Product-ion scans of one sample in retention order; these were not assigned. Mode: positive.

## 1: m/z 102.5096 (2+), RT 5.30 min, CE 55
strong (>30%): 97.0081 78.9977
medium (5-30%): 120.0239 60.9873

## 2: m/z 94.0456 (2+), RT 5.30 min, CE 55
strong (>30%): 148.9689 130.9585 91.0017 121.9582
medium (5-30%): 150.9658 67.0550 92.0002 171.9850 102.5097 132.9553 123.9552 81.9967 80.9321 99.5365 91.0548 104.9082 90.5315 173.9818 91.4820 71.0299 53.0396 77.0392

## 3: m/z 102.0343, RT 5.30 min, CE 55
strong (>30%): 97.0081 78.9977
medium (5-30%): 60.9873

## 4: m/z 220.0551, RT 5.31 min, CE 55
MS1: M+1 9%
strong (>30%): 91.0548
medium (5-30%): 97.0081 215.0496 169.0442 174.9851 197.0392
weak (<5%): 151.0337 93.0705 56.9656 120.0239

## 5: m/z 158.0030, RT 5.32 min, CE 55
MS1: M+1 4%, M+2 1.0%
strong (>30%): 97.0081 125.0028 106.9924 78.9977
medium (5-30%): 120.0239

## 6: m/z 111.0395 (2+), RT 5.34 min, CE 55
strong (>30%): 105.0038 68.9529 96.5315 105.5369 70.9427 83.0611 86.9935 208.2542 55.0552 106.0046
medium (5-30%): 100.0250 95.0611 87.9944 93.0454 139.9596 107.0012 123.0147 65.4069 68.9981 80.4131 54.2298 70.9124

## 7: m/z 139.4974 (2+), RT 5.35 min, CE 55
strong (>30%): 174.9852 98.8980 116.9666
medium (5-30%): 69.0342 56.9656 97.0654 209.0403 76.9178 116.9723 98.2569 93.0705 67.9459 91.0549 275.0871 205.1777 65.3191 58.7441 95.0858 65.3156 62.8244 60.4233 172.9640

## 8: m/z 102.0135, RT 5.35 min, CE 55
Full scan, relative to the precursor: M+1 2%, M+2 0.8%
strong (>30%): 97.0082 78.9977
medium (5-30%): 60.9873

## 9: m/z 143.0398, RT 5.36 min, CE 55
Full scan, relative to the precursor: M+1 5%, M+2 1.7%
strong (>30%): 97.0081 138.0344 120.0239 78.9978 84.9603
medium (5-30%): 60.9874 143.0397 102.0135 77.0620 106.0103 99.0733 50.0581

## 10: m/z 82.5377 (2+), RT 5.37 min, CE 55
strong (>30%): 71.0299 56.9656
medium (5-30%): 100.0249 80.0351 82.5378 67.5107 72.0287 55.0551 148.9693 121.9584 76.5159 71.5303 118.0352 80.9321 58.5055 59.5220 130.9580 79.0187
weak (<5%): 123.9553 62.0248

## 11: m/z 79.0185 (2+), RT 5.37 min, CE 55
strong (>30%): 97.0082 56.9656
medium (5-30%): 120.0239 76.5159 95.0498 60.9873
weak (<5%): 67.5107 85.5212

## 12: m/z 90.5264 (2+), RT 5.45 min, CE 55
strong (>30%): 68.9529 65.0394 113.9643 56.9657
medium (5-30%): 87.0048 131.9745 68.5003 80.7946 65.8232 77.4217 88.3317 65.7962 65.7943 162.0226 67.5107 58.6063 115.9641 105.6363 79.5888 71.1263 71.3196 76.5159

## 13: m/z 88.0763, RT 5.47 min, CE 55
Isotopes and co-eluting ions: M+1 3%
strong (>30%): 88.0763
weak (<5%): 70.0660 51.9676

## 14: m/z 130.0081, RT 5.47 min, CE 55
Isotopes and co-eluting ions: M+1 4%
strong (>30%): 97.0081
medium (5-30%): 120.0239 78.9977 60.9873

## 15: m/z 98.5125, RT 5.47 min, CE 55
strong (>30%): 56.9656 68.9528
weak (<5%): 70.0659 72.9378

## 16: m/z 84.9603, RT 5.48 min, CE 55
strong (>30%): 56.9656 84.9604
medium (5-30%): 71.9526
weak (<5%): 56.0503

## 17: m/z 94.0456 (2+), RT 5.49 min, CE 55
strong (>30%): 148.9690 91.0018 130.9585 121.9583
medium (5-30%): 150.9659 68.0503 123.9551 102.5096 171.9851 67.0550 132.9554 91.0548 90.5315 104.9082 80.9320 81.9967 91.4819 173.9823 92.0001 99.5365 103.5081 139.9683

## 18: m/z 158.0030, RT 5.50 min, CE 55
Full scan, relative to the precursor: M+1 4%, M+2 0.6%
strong (>30%): 97.0081 125.0028 106.9924 78.9977
medium (5-30%): 120.0239
weak (<5%): 130.0082

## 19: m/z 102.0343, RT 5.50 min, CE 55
strong (>30%): 97.0081 78.9977
medium (5-30%): 60.9873

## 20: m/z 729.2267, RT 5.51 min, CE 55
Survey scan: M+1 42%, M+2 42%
strong (>30%): 171.9932 217.9988 174.9930
medium (5-30%): 174.0089 199.9882 179.0858 213.0193 241.0150 162.9930 192.0194 236.0092 187.9879
weak (<5%): 178.0780 95.0609 190.0040

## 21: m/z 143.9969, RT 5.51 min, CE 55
strong (>30%): 121.9665 84.9604 62.9298 120.0238 97.0082 138.0344
medium (5-30%): 78.9978 103.9560 117.0702 60.9707 89.9779 107.0734

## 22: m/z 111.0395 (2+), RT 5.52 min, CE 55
strong (>30%): 95.0609 68.9529 105.0039 83.0611 96.5314 105.5367 86.9933 100.0250
medium (5-30%): 106.0045 128.0197 69.0707 93.0453 68.0502 88.9907 209.0417 107.4760 101.0256 56.0503 68.2171 68.9979 68.1632 107.0014

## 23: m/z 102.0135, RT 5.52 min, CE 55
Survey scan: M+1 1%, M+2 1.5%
strong (>30%): 97.0081 78.9977
medium (5-30%): 60.9873

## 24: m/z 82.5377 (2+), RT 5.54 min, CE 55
strong (>30%): 71.0299 56.9656 80.0351 100.0250
medium (5-30%): 82.5378 67.5107 72.0287 148.9691 55.0551 121.9582 80.9321 76.5159 56.0503 58.5055 71.5301 123.9549 118.0353 130.9585 59.5220
weak (<5%): 79.0186 58.9987 150.9660

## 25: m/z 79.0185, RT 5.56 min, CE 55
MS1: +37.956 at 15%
strong (>30%): 56.9656 76.5159
medium (5-30%): 67.5107 60.9873 60.0452 79.0220
weak (<5%): 56.9377 58.5886 56.5419

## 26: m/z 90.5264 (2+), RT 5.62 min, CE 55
strong (>30%): 68.9528 65.0394 56.9656 113.9642
medium (5-30%): 87.0047 76.5159 131.9744 72.9379 56.5703 67.5105 163.2464 62.3817 68.5272 108.9587 88.7378 107.4661 65.9989 97.0842 92.0943 74.3565 159.2232 167.0516

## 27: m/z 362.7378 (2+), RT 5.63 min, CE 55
strong (>30%): 179.0862 91.0549 81.0706 197.0711 145.0497 178.0777 180.0891 89.0605 130.0651 339.1500 73.0292 102.0917 202.1077
medium (5-30%): 99.0444 120.0812 321.1379 266.0609 215.0495 519.2636 84.0814 278.1336 78.0960

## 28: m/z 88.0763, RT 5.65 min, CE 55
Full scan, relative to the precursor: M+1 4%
strong (>30%): 88.0763
weak (<5%): 70.0659 71.0922

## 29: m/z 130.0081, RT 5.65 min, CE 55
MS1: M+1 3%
strong (>30%): 97.0081
medium (5-30%): 78.9977 120.0239 60.9873

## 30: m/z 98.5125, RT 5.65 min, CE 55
strong (>30%): 56.9656
medium (5-30%): 68.9528
weak (<5%): 70.0658 72.9379

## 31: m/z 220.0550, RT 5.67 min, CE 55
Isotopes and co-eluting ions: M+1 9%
strong (>30%): 91.0548
medium (5-30%): 97.0081 215.0496 169.0441 197.0390 151.0336
weak (<5%): 78.9977 92.0581

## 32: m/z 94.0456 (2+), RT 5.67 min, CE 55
strong (>30%): 148.9689 130.9584 121.9582 91.0017 68.0502
medium (5-30%): 150.9660 171.9850 132.9552 102.5094 91.0547 80.9320 123.9548 67.0550 92.0001 166.9798 90.5312 104.9081 162.9845 91.4820 105.0449 139.9683 82.9287

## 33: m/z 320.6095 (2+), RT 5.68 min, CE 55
strong (>30%): 179.0857 70.0659
medium (5-30%): 178.0779 99.0922 91.0549 82.0659 84.0452 56.9657 190.0392 120.0814
weak (<5%): 61.0115 171.0448 202.1076 123.1170 304.8712

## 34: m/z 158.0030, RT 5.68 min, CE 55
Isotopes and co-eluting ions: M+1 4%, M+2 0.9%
strong (>30%): 97.0081 125.0028 106.9924 78.9977
medium (5-30%): 120.0240
weak (<5%): 130.0083

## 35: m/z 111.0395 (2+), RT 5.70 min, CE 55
strong (>30%): 95.0610 68.9529 105.0037 96.5313 100.0248 70.9426
medium (5-30%): 105.5366 204.7503 86.9934 108.0393 204.7392 101.0255 93.0704 106.0045 123.0143 88.9532 128.0194 190.0341 177.7028 83.0611 68.9979 94.0297

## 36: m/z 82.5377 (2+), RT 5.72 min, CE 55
strong (>30%): 56.9656 71.0298 82.5377 80.0351
medium (5-30%): 100.0249 67.5106 71.5300 55.0550 79.0185 76.5159 62.0247 72.0285 121.9582 118.0353 60.9585 148.9686
weak (<5%): 58.5055 58.9987 80.9321 88.0237 80.0582

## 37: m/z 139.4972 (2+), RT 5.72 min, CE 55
strong (>30%): 174.9852 116.9668 69.0343
medium (5-30%): 98.8979 116.9718 69.0708 111.9690 68.9980 60.8121 165.3767 93.0129 112.0762 166.3389 77.3267 258.2568 235.1904 52.9128 65.6597 58.5285 96.3378 71.1460 88.2390

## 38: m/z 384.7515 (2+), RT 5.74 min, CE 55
strong (>30%): 179.0859
medium (5-30%): 70.0659 91.0548 84.0813 89.0603 178.0776 202.1074 81.0706 145.0497 86.0970 356.1272 180.0890 242.9599 187.0027 73.0291 209.0578 72.0815 68.3294 493.1585 572.8997 700.9493 94.1256

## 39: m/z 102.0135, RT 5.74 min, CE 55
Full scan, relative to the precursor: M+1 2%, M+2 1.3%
strong (>30%): 97.0081 78.9977
medium (5-30%): 60.9873

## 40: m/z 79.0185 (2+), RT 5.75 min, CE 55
strong (>30%): 97.0082 56.9656
medium (5-30%): 120.0240 76.5159 67.5106 95.0497 85.5210
weak (<5%): 88.0237 60.9874

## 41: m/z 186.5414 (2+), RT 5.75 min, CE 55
strong (>30%): 88.0222 97.0081 83.0861 56.9657 176.0134 159.0916
medium (5-30%): 72.0815 168.0640 140.1073 84.9604 130.0655 78.9978 91.0547 304.8701 55.9353 86.0971 55.0551 113.9643 181.0654 139.0186 120.0447 125.0024

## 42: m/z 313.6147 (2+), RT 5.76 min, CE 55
strong (>30%): 269.0184 180.0896 181.0923 70.0659
medium (5-30%): 179.0868 225.0283 91.0549 296.1118 166.9716 84.0451 61.0115 241.0238 72.0816 84.0816 156.0813 270.0221 178.0780 287.0294 303.0599 150.9764 116.0712 215.0614

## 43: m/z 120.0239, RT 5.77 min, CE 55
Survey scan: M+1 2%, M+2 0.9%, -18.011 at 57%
strong (>30%): 97.0082 91.0549 120.0236 103.0547 78.9975
medium (5-30%): 93.0707 71.9927 66.9419

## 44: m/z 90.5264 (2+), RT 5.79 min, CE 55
strong (>30%): 68.9529 65.0394 113.9642
medium (5-30%): 56.9657 87.0047 72.9380 131.9745 81.1555 115.9649 165.2809 84.7135 77.5649 96.7385 149.4468 66.4774 107.2337 68.5174 68.5441 72.4741 71.4437 133.6197 65.2715

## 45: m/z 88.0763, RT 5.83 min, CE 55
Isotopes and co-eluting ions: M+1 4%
strong (>30%): 88.0763
weak (<5%): 70.0659 67.9525 60.9710 80.9270

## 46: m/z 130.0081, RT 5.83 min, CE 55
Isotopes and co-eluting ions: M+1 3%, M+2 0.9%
strong (>30%): 97.0082
medium (5-30%): 78.9977 120.0240 60.9873

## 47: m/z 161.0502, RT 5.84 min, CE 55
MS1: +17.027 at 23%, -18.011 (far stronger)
strong (>30%): 138.0344
medium (5-30%): 161.0504 120.0239 97.0082 144.0809

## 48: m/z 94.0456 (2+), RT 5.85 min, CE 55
strong (>30%): 148.9690 121.9582 91.0018 130.9585
medium (5-30%): 150.9659 171.9853 132.9554 90.5313 123.9551 92.0001 80.9320 102.5096 81.9965 104.9081 67.0550 91.0548 173.9820 68.0502 71.0298 139.9685 53.0394 162.9843

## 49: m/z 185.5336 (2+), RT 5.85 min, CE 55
strong (>30%): 167.0606 84.9604 174.9852
medium (5-30%): 203.0224 102.9708 129.1390 157.0762 70.0659 86.0970 129.0701 176.0135 140.1073 56.9656 97.0083 130.0658 72.0815 304.8835 86.0608 156.9746 160.0186 140.0496 69.0706

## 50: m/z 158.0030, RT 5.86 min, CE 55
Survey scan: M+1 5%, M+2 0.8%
strong (>30%): 97.0082 125.0028 106.9924 78.9977
medium (5-30%): 120.0240
weak (<5%): 130.0082 148.0187

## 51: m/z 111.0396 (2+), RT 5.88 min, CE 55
strong (>30%): 68.9529 105.0037 96.5314 86.9933 100.0249 95.0609 70.9427 206.7182
medium (5-30%): 106.0045 88.9528 68.9828 107.4765 105.5367 101.0257 78.9951 56.9656 93.4429 55.0074 68.0909 68.9979 66.2478 71.1824

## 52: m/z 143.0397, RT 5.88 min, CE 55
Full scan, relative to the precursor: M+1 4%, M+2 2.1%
strong (>30%): 97.0082 120.0240 138.0343 78.9978 84.9604
medium (5-30%): 60.9873 102.0136 143.0394 89.9095 136.0548 69.0680 60.9091 99.9790 52.9333

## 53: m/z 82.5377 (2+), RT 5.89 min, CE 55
strong (>30%): 71.0299 56.9657
medium (5-30%): 80.0351 100.0250 67.5107 82.5379 72.0287 76.5160 121.9583 55.0551 71.5303 59.5220 148.9690 130.9583 58.5054 118.0355
weak (<5%): 80.9322 91.0017

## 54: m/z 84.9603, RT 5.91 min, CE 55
strong (>30%): 84.9603 56.9656
medium (5-30%): 71.9526

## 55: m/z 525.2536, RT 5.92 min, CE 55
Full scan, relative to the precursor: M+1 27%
strong (>30%): 179.0858 151.0868
medium (5-30%): 178.0780 72.0815 180.0892
weak (<5%): 187.0902

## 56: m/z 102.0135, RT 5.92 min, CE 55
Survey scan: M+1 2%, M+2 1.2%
strong (>30%): 97.0082 78.9977
medium (5-30%): 60.9873

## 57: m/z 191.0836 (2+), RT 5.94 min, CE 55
strong (>30%): 105.9635 105.0704 91.0549 208.9551 152.9653 170.9761 130.0654 56.9656
medium (5-30%): 120.0811 227.0701 144.0811 181.5191 189.0310 146.0728 134.9548 226.9658 177.0731 181.0154 146.0966 204.9901 116.9667 231.9712

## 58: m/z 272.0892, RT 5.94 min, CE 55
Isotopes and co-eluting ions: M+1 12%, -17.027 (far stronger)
strong (>30%): 173.0059 166.9953 182.9904
medium (5-30%): 154.9954 168.9744 196.0217 174.9852 190.0112 88.0222
weak (<5%): 91.0548 244.9485 158.9902 178.0615 178.0111 206.0066

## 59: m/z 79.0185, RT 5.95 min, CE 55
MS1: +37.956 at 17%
strong (>30%): 56.9656
medium (5-30%): 76.5159 67.5106 60.9873 79.0186 72.9379 58.5055 79.0220 71.2598 63.9986
weak (<5%): 53.0395 65.7170 60.8504

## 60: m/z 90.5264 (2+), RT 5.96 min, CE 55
strong (>30%): 68.9529 113.9643 56.9656
medium (5-30%): 65.0394 87.0047 131.9745 81.1551 72.9380 61.0683 85.5213 65.8873 148.5754 71.4920 65.9242 71.3809 112.4133 80.6174 102.1519 73.8443

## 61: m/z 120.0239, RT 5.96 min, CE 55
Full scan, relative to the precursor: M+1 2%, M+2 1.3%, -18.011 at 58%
strong (>30%): 91.0549 103.0548 97.0082 120.0240
medium (5-30%): 74.0246 70.9633 71.0205

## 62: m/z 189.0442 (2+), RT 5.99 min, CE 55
strong (>30%): 175.0336 226.0626 174.0258 166.0285
medium (5-30%): 165.0206 119.0496 56.9656 186.5415 175.5354 128.0128 174.5277 160.0283 148.0551 185.5337 177.5365 203.0229 227.0660 152.0310 185.0126 130.0655 176.5285 119.0074

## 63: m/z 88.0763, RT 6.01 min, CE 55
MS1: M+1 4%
strong (>30%): 88.0763
weak (<5%): 70.0659 67.9526 74.0486 74.0299 70.9735

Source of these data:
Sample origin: Bacteroides fragilis
Mass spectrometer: Thermo Q-Exactive HF
Study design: Stable isotope-resolved metabolomics of polyamine biosynthesis by gut microbes. Fecal microbes from healthy humans and mice, and single Bacteroides strains, were incubated anaerobically with 13C-labelled inulin. Human and mouse microbiomes are compared.
Strain: ATCC 25285
Method: Fmoc-derivatization-LC-HRMS
Time: 24 h
Treatment: 13C-labelled inulin tracer
Material: microbial cells
Project: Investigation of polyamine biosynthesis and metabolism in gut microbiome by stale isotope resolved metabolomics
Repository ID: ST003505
